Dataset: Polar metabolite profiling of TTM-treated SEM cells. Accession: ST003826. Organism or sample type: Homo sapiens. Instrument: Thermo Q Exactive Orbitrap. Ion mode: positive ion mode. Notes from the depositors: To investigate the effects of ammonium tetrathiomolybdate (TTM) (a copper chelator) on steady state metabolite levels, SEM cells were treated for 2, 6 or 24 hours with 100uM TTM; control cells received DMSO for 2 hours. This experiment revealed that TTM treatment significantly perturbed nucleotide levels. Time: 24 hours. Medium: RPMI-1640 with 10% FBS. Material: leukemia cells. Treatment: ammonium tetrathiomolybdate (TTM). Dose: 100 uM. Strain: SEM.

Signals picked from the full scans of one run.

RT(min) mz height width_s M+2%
11.24 350.157 2.6e5 12 -
11.24 170.082 1.2e5 26 -
11.24 492.137 9.5e4 12 -
11.26 305.099 5.5e5 15 -
11.26 267.062 2.1e5 27 -
11.26 261.061 1.6e5 15 -
11.26 363.152 1.5e5 10 -
11.26 331.078 1.5e5 36 -
11.26 446.094 1.5e5 73 -
11.26 389.120 1.3e5 35 -
11.26 412.089 1.2e5 24 -
11.26 410.094 1.2e5 69 -
11.26 379.099 1.2e5 44 -
11.26 390.066 1.1e5 25 -
11.26 416.119 1.1e5 15 -
11.26 472.132 1.1e5 29 -
11.26 506.116 9.7e4 34 -
11.26 243.144 9.6e4 8 -
11.26 147.077 8.6e4 10 -
11.26 203.067 8.3e4 8 -
11.26 268.046 7.6e4 8 -
11.28 390.104 4.3e5 71 -
11.28 346.078 3.1e5 90 -
11.28 329.049 2.3e5 27 -
11.28 404.083 1.9e5 85 -
11.28 344.062 1.7e5 57 -
11.28 404.027 1.4e5 13 -
11.28 404.141 1.3e5 21 -
11.28 617.950 1.2e5 20 -
11.28 367.135 1.0e5 14 -
11.28 416.002 9.5e4 6 -
11.28 464.141 9.2e4 12 -
11.28 343.078 9.1e4 13 -
11.28 79.022 8.8e4 8 -
11.28 373.089 8.7e4 37 -
11.32 358.099 1.2e5 29 -
11.32 435.125 8.8e4 25 -
11.34 411.126 6.2e5 18 -
11.34 365.111 5.4e5 9 -
11.34 382.099 3.2e5 84 -
11.34 128.035 2.7e5 37 -
11.34 181.046 2.7e5 13 -
11.34 217.046 1.5e5 16 -
11.34 356.062 1.5e5 42 -
11.34 213.051 1.4e5 17 -
11.34 116.144 1.1e5 88 -
11.34 245.114 1.1e5 51 -
11.34 377.980 1.0e5 6 -
11.34 98.097 8.3e4 8 -
11.34 470.115 8.0e4 18 -
11.36 288.072 8.1e5 29 -
11.36 242.643 3.6e5 19 -
11.36 393.115 1.7e5 59 -
11.36 364.115 1.3e5 8 -
11.36 259.057 1.2e5 18 -
11.36 618.076 1.0e5 11 -
11.36 241.046 9.4e4 8 -
11.36 152.071 9.2e4 11 -
11.36 510.148 8.2e4 9 -
11.36 152.035 7.5e4 112 -
11.36 331.115 7.5e4 11 -
11.38 363.053 1.1e5 20 -
11.40 298.078 1.3e5 28 -
11.40 353.119 9.9e4 14 -
11.40 197.024 7.9e4 8 -
11.42 181.009 3.1e5 38 -
11.42 361.089 2.3e5 19 -
11.42 370.099 2.2e5 55 -
11.42 464.105 1.2e5 76 -
11.42 419.131 9.7e4 9 -
11.42 330.031 8.7e4 8 -
11.42 337.125 7.7e4 6 -
11.44 289.067 2.3e5 19 -
11.44 337.088 1.8e5 55 -
11.44 354.084 1.5e5 51 -
11.44 359.071 1.2e5 8 -
11.44 508.132 1.1e5 46 -
11.44 302.051 1.1e5 57 -
11.44 488.105 8.8e4 59 -
11.44 398.094 8.8e4 27 -
11.44 279.083 8.5e4 11 -
11.44 518.116 8.1e4 8 -
11.44 206.103 7.4e4 7 -
11.46 280.067 3.7e5 42 -
11.46 472.110 1.0e5 29 -
11.46 349.089 9.9e4 23 -
11.46 299.038 7.9e4 8 -
11.48 303.072 9.1e4 16 -
11.48 164.056 7.7e4 8 -
11.50 261.038 1.6e5 12 -
11.50 262.057 1.2e5 27 -
11.50 325.054 8.7e4 12 -
11.50 151.087 8.6e4 13 -
11.50 430.121 8.3e4 8 -
11.52 452.105 1.4e5 129 -
11.52 417.066 1.1e5 13 -
11.54 174.998 1.6e5 29 -
11.54 380.083 1.6e5 54 -
11.54 187.036 1.5e5 13 -
11.54 211.020 1.2e5 26 -
11.54 274.068 1.1e5 13 -
11.54 255.009 9.1e4 25 -
11.54 297.072 8.1e4 14 -
11.56 310.078 7.6e5 18 -
11.56 313.067 4.4e5 13 -
11.56 243.062 2.7e5 14 -
11.56 303.033 1.2e5 18 -
11.56 295.057 8.8e4 5 -
11.56 301.067 8.8e4 7 -
11.56 282.062 7.6e4 11 -
11.57 340.089 3.3e5 22 -
11.57 434.094 2.0e5 43 -
11.57 319.078 1.7e5 25 -
11.57 243.135 1.6e5 54 -
11.57 348.057 9.9e4 21 -
11.57 383.130 9.7e4 26 -
11.57 327.152 9.5e4 6 -
11.57 345.045 9.4e4 42 -
11.57 115.087 9.3e4 35 -
11.57 364.100 8.3e4 9 -
11.57 348.130 7.6e4 12 -
11.59 87.092 1.1e5 56 -
11.59 188.092 7.8e4 8 -
11.61 125.038 3.8e5 16 -
11.61 200.041 2.3e5 13 -
11.61 197.023 2.3e5 15 -
11.61 165.052 2.0e5 14 -
11.61 156.991 1.7e5 15 -
11.61 274.042 1.5e5 13 -
11.61 300.036 1.4e5 23 -
11.61 337.097 7.5e4 11 -
11.63 443.053 3.7e5 13 -
11.63 465.036 2.1e5 14 -
11.63 323.047 1.6e5 11 -
11.63 228.976 1.2e5 14 -
11.63 181.061 9.9e4 54 -
11.63 710.081 9.6e4 14 -
11.65 619.168 2.1e5 16 -
11.65 211.003 2.1e5 20 -
11.65 196.026 1.7e5 12 -
11.65 315.068 1.1e5 14 -
11.65 353.021 8.8e4 6 -
11.67 213.036 3.4e5 16 -
11.67 236.052 3.3e5 14 -
11.67 124.042 3.2e5 15 -
11.67 141.051 2.3e5 16 -
11.67 613.161 1.8e5 15 -
11.67 314.051 1.7e5 28 -
11.67 422.094 1.5e5 109 -
11.67 247.046 1.0e5 11 -
11.67 194.031 8.5e4 8 -
11.67 217.046 8.1e4 14 -
11.69 211.108 5.4e5 54 -
11.69 307.078 5.0e5 14 -
11.69 318.046 4.3e5 49 -
11.69 245.027 4.2e5 14 -
11.69 82.014 2.8e5 19 -
11.69 251.117 2.1e5 15 -
11.69 223.046 1.8e5 12 -
11.69 190.072 1.4e5 26 -
11.69 296.132 1.3e5 121 -
11.69 157.134 1.1e5 158 -
11.69 128.144 9.6e4 346 -
11.69 269.100 9.6e4 227 -
11.69 253.104 9.4e4 36 -
11.69 187.024 9.0e4 6 -
11.69 190.035 9.0e4 21 -
11.69 538.143 8.0e4 22 -
11.69 416.002 8.0e4 49 -
11.71 216.051 4.6e5 26 -
11.71 203.151 3.8e5 22 -
11.71 240.072 3.7e5 12 -
11.71 375.056 2.1e5 33 -
11.71 182.078 1.4e5 21 -
11.71 268.067 1.1e5 30 -
11.71 122.082 1.0e5 21 -
11.71 344.993 8.9e4 13 -
11.71 360.056 8.7e4 75 -
11.71 327.152 7.9e4 11 -
11.71 359.061 7.8e4 72 -
11.71 206.103 7.7e4 11 -
11.71 252.145 7.3e4 40 -
11.73 282.119 9.6e4 31 -
11.73 115.039 9.0e4 62 -
11.73 185.165 8.6e4 217 -
11.75 484.978 6.9e5 22 -
11.75 252.030 9.4e4 11 -
11.77 118.066 8.5e4 405 -
11.79 502.004 5.3e5 21 -
11.79 506.945 1.5e5 21 -
11.79 547.974 1.2e5 20 -
11.79 128.071 8.4e4 11 -
11.81 238.056 7.5e4 6 -
11.85 207.109 6.7e5 39 -
11.85 193.035 3.3e5 13 -
11.85 375.104 2.2e5 20 -
11.85 229.033 1.2e5 9 -
11.85 506.962 1.2e5 21 -
11.85 245.078 9.1e4 14 -
11.87 144.066 4.3e5 107 -
11.87 257.092 4.0e5 12 -
11.87 290.051 2.7e5 29 -
11.89 249.072 2.4e5 14 -
11.89 230.991 1.7e5 13 -
11.89 289.115 1.3e5 12 -
11.89 343.067 1.2e5 62 -
11.89 391.088 9.1e4 36 -
11.89 321.094 8.6e4 25 -
11.89 398.073 7.8e4 22 -
11.91 444.033 3.1e5 25 -
11.91 271.057 3.1e5 41 -
11.91 175.024 2.2e5 12 -
11.91 256.031 1.3e5 16 -
11.91 147.029 9.5e4 12 -
11.91 152.071 7.5e4 8 -
11.93 322.078 7.7e5 15 -
11.93 147.092 8.9e4 300 -
11.95 126.055 4.2e5 111 -
11.95 256.046 8.2e4 22 -
11.97 215.082 6.0e5 12 -
11.97 506.116 7.3e4 52 -
11.98 142.939 1.1e5 13 -
11.98 295.086 7.4e4 9 -
12.00 163.080 2.8e5 100 -
12.00 265.075 1.3e5 15 -
12.00 378.068 8.3e4 33 -
12.00 271.046 8.2e4 15 -
12.02 320.062 1.6e5 74 -
12.02 365.120 1.1e5 18 -
12.02 393.145 1.1e5 13 -
12.04 356.084 1.8e5 29 -
12.04 709.937 1.2e5 29 -
12.04 349.089 8.4e4 31 -
12.08 709.794 8.4e4 14 -
12.10 213.088 5.3e5 44 -
12.10 331.078 3.5e5 16 -
12.10 206.067 2.1e5 16 -
12.10 205.035 1.9e5 13 -
12.10 505.961 1.3e5 25 -
12.10 285.040 1.2e5 14 -
12.10 97.992 1.2e5 407 -
12.10 98.097 8.7e4 151 -
12.10 348.057 7.6e4 27 -
12.12 125.071 7.9e5 78 -
12.12 245.027 7.0e5 13 -
12.12 483.994 5.3e5 21 -
12.12 240.072 3.4e5 14 -
12.12 368.083 2.5e5 28 -
12.12 95.061 2.3e5 83 -
12.12 322.994 2.3e5 24 -
12.12 269.063 2.1e5 15 -
12.12 272.039 8.5e4 35 -
12.14 139.018 2.8e5 401 -
12.14 350.073 2.8e5 21 -
12.14 390.066 1.4e5 22 -
12.14 261.001 1.2e5 13 -
12.14 606.087 8.1e4 11 -
12.18 319.078 7.3e4 22 -
12.22 341.004 1.1e5 26 -
12.22 367.095 9.9e4 258 -
12.22 419.083 7.6e4 35 -
12.24 477.088 8.0e4 32 -
12.24 371.061 7.8e4 55 -
12.24 405.067 7.5e4 35 -
12.28 400.146 1.1e5 29 -
12.34 181.091 3.1e5 101 -
12.34 377.071 2.1e5 26 -
12.34 375.104 1.8e5 15 -
12.34 372.115 1.1e5 24 -
12.34 301.067 1.0e5 51 -
12.36 208.046 4.4e5 22 -
12.36 709.937 1.4e5 13 -
12.46 376.050 1.7e5 34 -
12.46 343.028 1.5e5 14 -
12.46 338.073 1.4e5 86 -
12.46 336.057 1.3e5 33 -
12.46 176.140 8.7e4 139 -
12.46 387.056 8.5e4 65 -
12.46 170.093 8.3e4 53 -
12.48 186.197 4.8e5 572 -
12.48 241.119 2.4e5 57 -
12.48 189.160 1.6e5 31 -
12.48 210.101 1.4e5 274 -
12.48 284.061 7.7e4 96 -
12.48 356.062 7.5e4 76 -
12.50 181.034 1.2e5 25 -
12.50 395.094 9.4e4 15 -
12.50 438.380 8.4e4 155 -
12.52 179.036 2.5e5 26 -
12.52 354.068 1.1e5 19 -
12.54 424.104 1.4e5 13 -
12.54 369.251 1.3e5 24 -
12.54 243.966 1.1e5 18 -
12.55 397.090 1.2e5 32 -
12.57 188.176 2.8e5 76 -
12.57 309.047 1.6e5 15 -
12.59 988.591 1.1e5 25 -
12.63 341.049 2.0e5 25 -
12.63 331.028 1.5e5 19 -
12.63 399.126 8.4e4 27 -
12.65 167.082 4.3e5 66 -
12.65 364.125 1.4e5 27 -
12.69 373.039 1.6e5 18 -
12.69 345.044 9.0e4 26 -
12.71 545.967 1.1e5 21 -
12.75 115.087 1.1e5 72 -
12.77 524.000 4.7e5 26 -
12.77 116.071 3.0e5 37 -
12.77 133.098 1.7e5 31 -
12.77 384.115 1.3e5 18 -
12.77 398.094 8.2e4 78 -
12.83 371.094 1.5e5 18 -
12.83 456.100 9.7e4 20 -
12.85 339.057 2.6e5 15 -
12.85 249.072 1.1e5 15 -
12.85 213.001 8.5e4 11 -
12.85 462.089 7.6e4 53 -
12.87 278.088 2.2e5 17 -
12.87 356.120 9.1e4 19 -
12.91 156.085 1.9e5 50 -
12.91 333.044 1.6e5 26 -
12.91 415.050 7.8e4 37 -
12.95 230.122 1.5e5 37 -
12.97 260.133 1.0e5 41 -
12.97 328.089 7.6e4 26 -
13.03 259.130 8.2e5 43 -
13.03 187.181 8.5e4 142 -
13.03 256.176 8.0e4 155 -
13.05 197.093 3.7e5 60 -
13.07 144.102 1.2e5 43 -
13.09 161.129 2.4e5 30 -
13.09 256.046 7.6e4 37 -
13.11 714.896 1.7e5 40 -
13.11 276.994 1.3e5 18 -
13.17 300.034 7.3e4 11 -
13.23 324.093 1.5e5 15 -
13.25 301.018 1.2e5 14 -
13.25 279.035 9.8e4 13 -
13.27 779.704 1.2e5 8 -
13.27 98.072 1.1e5 24 -
13.28 779.886 9.7e4 17 -
13.30 356.083 1.9e5 15 -
13.30 339.057 1.7e5 31 -
13.30 779.522 1.5e5 41 -
13.30 779.430 1.3e5 31 -
13.32 714.729 2.7e5 30 -
13.32 319.162 8.2e4 31 -
13.34 779.613 1.7e5 15 -
13.36 372.056 7.8e4 25 -
13.38 289.140 5.4e5 31 -
13.38 331.028 1.5e5 20 -
13.38 309.047 1.0e5 28 -
13.46 227.103 8.4e5 60 -
13.48 257.114 2.9e5 69 -
13.48 714.562 2.2e5 40 -
13.48 157.171 1.1e5 100 -
13.48 715.063 8.2e4 30 -
13.50 714.812 2.0e5 23 -
13.54 219.098 9.5e4 40 -
13.56 258.062 8.6e4 14 -
13.60 360.034 4.7e5 13 -
13.60 361.039 2.1e5 32 -
13.60 380.131 1.4e5 13 -
13.60 276.072 1.3e5 13 -
13.60 286.057 9.7e4 14 -
13.60 207.125 9.6e4 225 -
13.60 228.107 9.2e4 63 -
13.62 304.067 3.2e5 14 -
13.62 714.479 1.8e5 28 -
13.62 366.042 1.6e5 13 -
13.62 194.046 1.1e5 12 -
13.62 665.132 8.1e4 7 -
13.62 779.885 7.4e4 18 -
13.66 714.646 2.9e5 40 -
13.66 779.612 2.1e5 5 -
13.66 212.056 9.9e4 15 -
13.66 250.052 9.0e4 91 -
13.68 373.162 1.4e5 31 -
13.68 287.125 1.2e5 57 -
13.76 317.110 8.8e4 14 -
13.78 246.182 1.6e5 31 -
13.78 186.096 1.2e5 36 -
13.80 251.047 7.7e4 344 -
13.80 129.103 7.7e4 74 -
13.88 130.087 6.4e5 27 -
13.88 154.124 1.6e5 36 -
13.88 98.072 1.4e5 6 -
13.88 278.249 7.5e4 262 -
13.90 317.062 1.4e5 25 -
13.90 252.138 9.5e4 240 -
13.90 90.095 7.6e4 29 -
13.94 176.092 2.6e5 42 -
13.94 136.101 7.7e4 21 -
14.04 85.076 7.7e4 76 -
14.06 128.071 9.5e4 57 -
14.12 275.124 3.2e5 75 -
14.20 189.088 1.4e5 38 -
14.22 203.103 9.0e4 69 -
14.31 175.110 1.9e5 24 -
14.31 98.072 1.5e5 6 -
